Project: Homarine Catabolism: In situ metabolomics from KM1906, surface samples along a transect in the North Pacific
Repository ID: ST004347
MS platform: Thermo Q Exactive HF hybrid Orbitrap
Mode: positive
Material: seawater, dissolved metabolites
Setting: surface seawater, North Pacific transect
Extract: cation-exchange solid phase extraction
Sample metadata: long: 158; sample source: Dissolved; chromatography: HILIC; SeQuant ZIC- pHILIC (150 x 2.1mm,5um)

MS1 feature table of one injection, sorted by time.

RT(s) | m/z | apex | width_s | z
124 | 116.053 | 2.4e4 | 16 | -
124 | 219.048 | 2.1e4 | 10 | -
124 | 110.097 | 2.1e4 | 10 | -
124 | 60.058 | 1.8e4 | 5 | -
125 | 153.102 | 5.0e4 | 15 | -
125 | 127.039 | 4.3e4 | 5 | -
125 | 157.083 | 3.4e4 | 5 | -
125 | 250.086 | 3.3e4 | 11 | -
125 | 191.091 | 3.2e4 | 4 | -
125 | 155.070 | 3.0e4 | 11 | -
125 | 314.148 | 2.4e4 | 13 | -
125 | 231.159 | 2.1e4 | 9 | -
125 | 159.031 | 2.0e4 | 39 | -
126 | 490.058 | 6.9e4 | 7 | -
126 | 513.134 | 6.8e4 | 7 | -
126 | 369.135 | 6.6e4 | 31 | -
126 | 466.982 | 5.4e4 | 7 | -
126 | 343.296 | 5.3e4 | 31 | -
126 | 312.229 | 4.5e4 | 7 | -
126 | 181.134 | 3.6e4 | 7 | -
126 | 296.141 | 2.6e4 | 11 | -
126 | 177.112 | 2.5e4 | 7 | -
126 | 148.112 | 2.5e4 | 63 | -
126 | 71.069 | 2.5e4 | 17 | -
126 | 199.054 | 2.4e4 | 8 | -
126 | 309.088 | 1.8e4 | 6 | -
127 | 115.089 | 4.8e4 | 6 | -
127 | 182.139 | 4.5e4 | 5 | -
127 | 264.115 | 4.2e4 | 6 | -
127 | 160.133 | 3.9e4 | 34 | -
127 | 274.213 | 3.0e4 | 8 | -
127 | 179.118 | 2.8e4 | 27 | -
127 | 185.129 | 2.7e4 | 29 | -
127 | 227.461 | 2.5e4 | 15 | -
127 | 289.122 | 2.5e4 | 4 | -
127 | 218.211 | 2.1e4 | 9 | -
127 | 104.107 | 2.0e4 | 4 | -
127 | 264.159 | 2.0e4 | 9 | -
127 | 215.164 | 1.6e4 | 6 | -
128 | 240.181 | 5.9e4 | 6 | -
